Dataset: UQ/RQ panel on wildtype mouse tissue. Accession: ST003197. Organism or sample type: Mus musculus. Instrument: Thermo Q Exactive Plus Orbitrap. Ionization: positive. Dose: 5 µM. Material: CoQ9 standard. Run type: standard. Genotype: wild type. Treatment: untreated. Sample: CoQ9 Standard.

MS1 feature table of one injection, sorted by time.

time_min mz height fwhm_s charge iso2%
0.70 787.594 1.4e4 3 - -
0.70 757.470 1.0e4 5 - -
0.70 679.464 2.4e4 3 - -
0.70 713.446 1.4e4 4 - -
0.70 787.614 1.2e4 2 - -
0.70 611.357 1.1e4 2 1 -
0.71 766.545 1.1e4 12 - -
0.71 790.558 1.1e4 1 - -
0.72 817.470 2.2e4 4 1 -
0.72 614.453 1.0e4 1 - -
0.72 737.503 2.4e4 2 1 -
0.72 909.545 2.4e4 3 - -
0.73 733.552 1.8e4 2 - -
0.73 734.565 1.0e4 5 - -
0.73 833.440 1.2e4 3 1 -
0.74 880.615 1.1e4 2 1 -
0.75 702.413 1.7e4 5 - -
0.75 810.596 1.2e4 1 - -
0.75 787.592 1.1e4 2 - -
0.77 792.571 2.6e4 2 1 16
0.77 791.586 1.6e4 3 - -
0.77 812.518 2.2e4 14 1 -
0.78 790.568 1.3e4 1 - -
0.79 748.542 2.4e4 2 1 24
0.79 813.535 1.1e4 5 - -
0.79 848.634 1.9e4 2 1 -
0.80 704.517 2.8e4 2 1 -
0.82 680.482 2.9e4 4 - -
0.82 758.574 1.5e4 5 - -
0.82 681.494 1.1e4 2 - -
0.82 709.514 1.1e4 1 1 -
0.83 884.596 1.7e4 2 1 -
0.84 787.592 1.4e4 5 - -
0.84 816.707 1.3e4 7 - -
0.84 851.399 3.0e4 2 1 17
0.85 867.370 1.5e4 2 1 29
0.85 840.565 3.0e4 3 1 -
0.86 814.641 1.3e4 7 - -
0.86 814.653 1.2e4 3 - -
0.87 625.393 1.5e4 4 - -
0.87 787.591 1.3e4 1 - -
0.87 799.568 1.1e4 1 - -
0.88 817.469 1.2e4 2 - -
0.88 812.565 2.1e4 1 - -
0.88 816.707 1.8e4 3 - -
0.88 787.611 1.2e4 5 - -
0.88 964.714 1.2e4 3 - -
0.88 840.581 1.1e4 1 - -
0.88 784.582 1.0e4 3 - -
0.89 768.830 1.7e4 1 - -
0.89 768.307 1.3e4 1 - -
0.89 773.259 1.1e4 1 - -
0.89 838.576 2.4e4 2 1 -
0.89 768.249 1.7e4 2 - -
0.89 758.581 1.7e4 2 - -
0.89 768.773 1.3e4 1 - -
0.89 773.202 1.3e4 2 - -
0.89 782.564 1.1e4 3 - -
0.89 773.729 1.1e4 1 - -
0.89 619.519 2.1e4 3 1 -
0.89 812.557 2.0e4 1 1 -
0.89 773.788 1.4e4 1 - -
0.89 810.578 1.1e4 2 - -
0.89 689.581 2.1e4 2 - -
0.89 757.472 1.0e4 2 - -
0.91 710.497 1.2e4 2 - -
0.91 713.445 1.2e4 5 - -
0.92 787.594 1.2e4 1 - -
0.93 854.583 1.6e4 4 1 -
0.93 669.419 1.6e4 1 - -
0.95 601.526 1.2e4 2 - -
0.96 656.494 1.1e4 2 - -
0.97 817.470 1.3e4 4 - -
0.97 810.562 2.8e4 4 1 -
0.97 625.394 2.3e4 5 1 -
0.97 812.522 2.0e4 5 - -
0.97 776.573 1.3e4 3 1 -
0.97 787.609 1.2e4 2 - -
0.97 729.418 2.2e4 5 - -
0.97 686.409 1.5e4 5 - -
0.97 774.479 1.1e4 2 - -
0.98 658.507 1.0e4 4 - -
0.98 816.708 1.6e4 8 - -
0.99 790.569 1.1e4 7 - -
0.99 787.615 1.1e4 1 - -
1.00 732.549 1.7e4 3 1 -
1.00 814.648 1.4e4 19 - -
1.02 816.696 1.2e4 2 - -
1.03 688.519 2.3e4 3 1 -
1.06 648.464 2.9e4 4 - -
1.06 644.497 2.7e4 3 1 -
1.06 685.406 1.4e4 1 1 -
1.06 681.485 1.3e4 2 - -
1.06 623.304 1.1e4 2 - -
1.09 709.512 1.2e4 3 - -
1.09 600.470 2.2e4 4 - -
1.11 790.576 1.2e4 2 - -
1.11 713.445 2.5e4 1 - -
1.11 817.472 2.1e4 3 - -
1.11 757.469 1.8e4 1 - -
1.11 861.502 1.2e4 2 - -
1.12 787.594 1.2e4 3 - -
1.12 812.517 1.9e4 16 - -
1.12 810.589 1.1e4 4 - -
1.12 686.410 1.2e4 3 - -
1.13 611.355 1.2e4 2 - -
1.13 766.543 1.2e4 8 1 36
1.13 607.454 1.7e4 3 2 -
1.13 816.702 1.4e4 3 - -
1.14 758.575 1.8e4 59 - -
1.16 816.713 1.2e4 1 - -
1.16 658.498 1.2e4 4 - -
1.17 816.709 1.3e4 5 - -
1.17 702.530 1.1e4 7 - -
1.18 636.472 1.4e4 4 - -
1.18 685.390 1.4e4 2 - -
1.19 773.473 1.1e4 5 - -
1.20 685.397 1.7e4 2 - -
1.20 614.488 1.6e4 2 - -
1.20 636.973 1.2e4 4 - -
1.21 658.510 1.4e4 3 - -
1.23 601.520 1.1e4 5 - -
1.23 787.592 1.2e4 3 - -
1.23 685.390 1.4e4 1 - -
1.25 614.483 2.0e4 4 - -
1.25 601.526 1.5e4 5 - -
1.25 787.615 1.1e4 3 - -
1.26 816.704 1.4e4 2 - -
1.26 814.649 1.2e4 2 - -
1.26 909.546 1.4e4 38 - -
1.28 814.653 1.0e4 1 - -
1.28 666.466 2.4e4 1 1 -
1.28 607.390 1.6e4 1 1 -
1.28 621.441 1.1e4 7 - -
1.29 813.534 1.2e4 28 - -
1.29 790.568 1.2e4 14 - -
1.30 651.336 1.2e4 3 - -
1.31 906.596 1.0e4 2 - -
1.31 686.408 1.3e4 4 - -
1.31 816.708 1.3e4 1 - -
1.31 601.529 1.2e4 1 - -
1.33 761.590 1.7e4 59 - -
1.34 601.529 1.2e4 2 - -
1.35 601.522 1.5e4 3 1 -
1.36 814.654 1.4e4 3 - -
1.36 814.641 1.3e4 5 - -
1.36 716.552 1.8e4 4 1 24
1.36 686.408 1.3e4 1 - -
1.37 816.701 1.5e4 3 - -
1.37 906.604 1.2e4 31 - -
1.37 701.409 3.0e4 6 - -
1.37 906.613 1.1e4 2 - -
1.37 686.396 1.2e4 1 - -
1.38 669.419 1.7e4 7 - -
1.38 774.467 1.1e4 6 - -
1.38 625.394 1.9e4 6 1 -
1.38 812.518 1.9e4 17 - -
1.38 729.419 2.9e4 6 1 -
1.38 773.454 2.4e4 4 - -
1.38 713.445 1.4e4 6 - -
1.38 787.614 1.2e4 2 - -
1.39 790.569 1.0e4 7 - -
1.39 628.542 3.0e4 52 - -
1.39 766.544 1.5e4 42 - -
1.41 816.711 1.4e4 2 - -
1.41 642.371 1.7e4 6 1 -
1.41 686.394 1.6e4 1 - -
1.41 702.413 1.4e4 6 - -
1.42 672.527 2.5e4 4 1 -
1.42 817.471 1.3e4 5 1 -
1.42 813.533 1.2e4 9 - -
1.44 814.653 1.2e4 3 - -
1.44 810.588 1.1e4 5 - -
1.47 816.703 1.2e4 6 - -
1.47 628.520 2.6e4 1 - -
1.49 773.454 1.2e4 2 - -
1.51 741.468 2.3e4 4 1 -
1.51 601.527 1.2e4 1 - -
1.52 814.652 1.1e4 3 - -
1.53 633.268 1.4e4 3 - -
1.55 601.522 1.3e4 2 - -
1.56 648.466 1.9e4 1 - -
1.58 909.546 1.1e4 4 - -
1.58 814.658 1.1e4 1 - -
1.58 816.714 1.2e4 2 - -
1.58 773.473 1.1e4 3 - -
1.60 791.564 1.0e4 5 - -
1.62 730.567 1.3e4 4 - -
1.63 686.407 2.6e4 2 - -
1.63 817.472 2.4e4 2 1 -
1.63 757.469 2.0e4 2 - -
1.63 601.526 1.9e4 7 - -
1.63 774.466 1.8e4 2 - -
1.63 621.421 1.6e4 3 - -
1.63 655.383 1.6e4 2 - -
1.63 722.505 1.5e4 6 1 -
1.63 611.357 1.2e4 3 - -
1.63 605.408 1.1e4 2 - -
1.64 861.502 1.1e4 2 - -
1.64 813.531 1.1e4 3 - -
1.64 816.708 1.4e4 4 - -
1.65 814.648 1.2e4 4 - -
1.65 789.469 1.0e4 3 - -
1.65 787.594 1.2e4 4 - -
1.66 787.613 1.2e4 1 - -
1.67 773.449 1.9e4 2 - -
1.68 686.543 1.1e4 4 1 -
1.68 810.592 1.1e4 12 - -
1.68 837.549 1.0e4 15 - -
1.71 787.612 1.2e4 2 - -
1.74 787.592 1.2e4 1 - -
1.76 642.511 1.2e4 5 1 -
1.77 703.515 1.0e4 3 - -
1.79 685.401 2.0e4 2 - -
1.80 816.701 1.3e4 2 - -
1.80 757.468 2.6e4 1 - -
1.80 752.519 1.9e4 2 - -
1.80 601.526 1.7e4 6 - -
1.80 801.496 1.5e4 1 - -
1.80 861.500 1.4e4 1 - -
1.80 687.400 1.4e4 1 - -
1.80 611.356 1.3e4 2 - -
1.80 655.383 1.2e4 3 - -
1.80 637.396 1.0e4 2 - -
1.81 889.575 1.2e4 14 - -
1.81 787.593 1.2e4 2 - -
1.81 812.519 2.1e4 20 - -
1.81 836.540 1.9e4 65 - -
1.82 906.604 1.6e4 16 - -
1.82 686.413 1.6e4 3 - -
1.83 773.451 2.3e4 5 - -
1.83 888.569 1.8e4 20 - -
1.83 816.709 1.6e4 10 - -
1.83 813.535 1.3e4 3 - -
1.83 905.598 2.5e4 22 - -
1.83 790.568 1.2e4 21 - -
1.83 789.469 1.0e4 3 - -
1.84 909.545 1.8e4 15 - -
1.86 781.569 1.0e4 2 2 -
1.86 730.541 1.1e4 2 2 -
1.87 635.474 1.9e4 2 2 -
1.87 759.565 1.2e4 2 - -
1.87 773.462 1.5e4 1 - -
1.87 657.487 1.5e4 1 2 -
1.87 613.457 1.5e4 1 2 -
1.87 686.512 1.3e4 1 2 -
1.87 642.493 1.2e4 2 - -
1.87 925.511 1.4e4 3 - -
1.90 648.464 2.5e4 4 1 -
1.91 709.510 1.2e4 5 - -
1.92 741.467 2.0e4 3 1 -
1.94 685.406 1.8e4 1 1 -
1.94 814.652 1.2e4 2 - -
1.95 816.698 1.2e4 2 - -
1.95 836.542 1.2e4 10 - -
1.96 759.224 2.4e4 5 1 -
1.96 612.380 1.1e4 5 1 -
1.96 782.300 1.8e4 3 1 -
1.96 812.514 1.6e4 6 - -
1.97 789.615 1.2e4 2 - -
1.97 754.271 1.2e4 3 - -
1.98 810.600 1.3e4 4 - -
1.99 816.705 1.1e4 1 - -
2.00 814.646 1.2e4 5 - -
2.03 787.593 1.2e4 4 - -
2.03 601.525 1.7e4 9 - -
2.03 604.538 1.1e4 5 - -
2.06 685.393 3.0e4 2 - -
2.06 702.415 1.5e4 3 - -
2.06 669.419 1.2e4 3 - -
2.06 814.656 1.2e4 2 - -
2.06 812.515 1.8e4 26 - -
2.07 773.456 1.6e4 4 1 -
2.07 685.399 2.3e4 2 - -
2.08 836.540 1.6e4 35 - -
2.08 787.593 1.2e4 2 - -
2.08 790.569 1.1e4 3 - -
2.09 906.602 1.2e4 21 - -
2.11 814.640 1.3e4 3 - -
2.13 709.513 1.4e4 4 - -
2.14 601.525 1.9e4 7 - -
2.15 816.707 1.3e4 9 - -
2.21 909.546 1.3e4 10 - -
2.22 607.390 1.5e4 1 - -
2.22 626.397 1.1e4 3 - -
2.22 774.468 1.0e4 3 - -
2.22 669.419 1.8e4 3 1 -
2.22 686.410 1.6e4 3 - -
2.22 814.651 1.2e4 1 - -
2.22 787.611 1.1e4 3 - -
2.24 625.394 1.9e4 3 - -
2.24 713.446 1.1e4 3 - -
2.25 787.595 1.2e4 2 - -
2.26 814.648 1.3e4 8 - -
2.32 816.704 1.4e4 3 - -
2.32 709.510 1.2e4 3 - -
2.35 685.400 1.7e4 2 - -
2.35 709.507 1.0e4 2 - -
2.36 817.471 2.7e4 1 1 -
2.36 874.793 2.3e4 1 - -
2.36 757.471 2.2e4 1 - -
2.36 601.526 2.1e4 7 - -
2.36 872.770 1.7e4 0 - -
2.36 861.502 1.3e4 3 - -
2.36 605.407 1.2e4 1 - -
2.36 881.756 1.2e4 1 - -
2.36 611.356 1.1e4 2 - -
2.37 787.593 1.2e4 8 - -
2.38 814.652 1.2e4 3 - -
2.39 816.714 1.2e4 1 - -
2.40 816.701 1.2e4 2 - -
2.45 816.703 1.0e4 1 - -
2.46 601.528 1.3e4 2 - -
2.47 787.592 1.1e4 1 - -
2.48 816.706 1.2e4 1 - -
2.48 709.510 1.2e4 5 - -
2.48 601.525 2.0e4 6 1 -
2.49 812.515 1.6e4 6 - -
2.53 736.539 1.1e4 1 - -
2.54 713.445 1.7e4 2 1 -
2.54 625.396 2.7e4 5 - -
2.54 773.449 2.6e4 3 - -
2.54 686.406 1.8e4 3 - -
2.54 817.472 1.6e4 5 1 -
2.54 757.471 1.2e4 2 - -
2.54 669.419 2.3e4 2 1 -
2.54 814.655 1.2e4 2 - -
2.54 702.413 1.1e4 5 - -
2.55 816.709 1.3e4 2 - -
2.58 814.643 1.3e4 4 - -
2.58 709.504 1.1e4 3 - -
2.58 787.591 1.1e4 3 - -
2.60 773.446 1.8e4 3 - -
2.60 816.706 1.2e4 4 - -
2.63 648.473 2.1e4 2 - -
2.64 787.594 1.1e4 3 - -
2.65 681.486 1.2e4 5 - -
2.65 648.464 2.1e4 3 - -
2.65 741.467 1.8e4 5 1 -
2.65 813.531 1.1e4 8 - -
2.66 836.549 1.0e4 2 - -
2.69 709.513 1.6e4 5 - -
2.70 685.205 1.0e4 8 - -
2.72 601.525 1.7e4 9 - -
2.73 816.707 1.5e4 6 - -
2.74 773.451 1.7e4 3 - -
2.74 909.545 1.4e4 105 - -
2.75 814.651 1.2e4 2 - -
2.75 686.408 1.1e4 4 - -
2.75 625.394 1.6e4 7 - -
2.76 812.515 2.0e4 39 - -
2.76 758.223 1.6e4 193 - -
2.77 758.574 1.6e4 27 - -
2.77 813.533 1.0e4 13 - -
2.78 766.544 1.1e4 12 - -
2.78 702.413 1.2e4 4 - -
2.80 906.602 1.4e4 37 - -
2.81 787.592 1.2e4 6 - -
2.84 685.402 1.2e4 1 - -
2.84 709.507 1.2e4 4 - -
2.85 787.593 1.1e4 3 - -
2.87 648.464 1.9e4 5 - -
2.88 816.705 1.4e4 10 - -
2.88 814.637 1.1e4 1 - -
2.90 787.611 1.0e4 2 - -
2.90 814.646 1.2e4 4 - -
2.94 816.688 1.1e4 2 - -
2.95 685.390 1.3e4 2 - -
2.96 787.592 1.3e4 3 - -
2.97 757.470 2.4e4 1 - -
2.97 874.794 2.3e4 1 - -
2.97 601.524 2.2e4 11 - -
2.97 872.768 1.6e4 2 - -
2.97 774.456 1.5e4 1 - -
2.97 611.356 1.3e4 1 - -
2.97 855.743 1.3e4 1 1 -
2.97 666.456 1.2e4 1 - -
2.97 861.502 1.0e4 3 - -
2.98 814.646 1.2e4 4 - -
2.98 686.409 1.1e4 4 - -
2.99 702.413 1.3e4 5 - -
3.00 816.688 1.2e4 5 - -
3.04 615.404 1.4e4 5 - -
3.10 709.512 1.2e4 9 - -
3.12 813.534 1.1e4 10 - -
3.17 601.516 1.7e4 7 - -
3.21 787.595 1.2e4 10 - -
3.22 814.645 1.2e4 10 - -
3.23 816.705 1.3e4 20 - -
3.23 685.206 1.2e4 74 - -
3.23 906.603 1.2e4 37 - -
3.24 813.529 1.1e4 24 - -
3.38 709.504 1.3e4 30 - -
3.39 773.446 1.6e4 15 - -
3.39 642.370 1.5e4 4 1 -
3.41 816.698 1.2e4 8 - -
3.42 787.595 1.1e4 2 - -
3.52 741.467 2.2e4 2 1 -
3.52 601.526 1.7e4 7 - -
3.52 787.607 1.2e4 6 - -
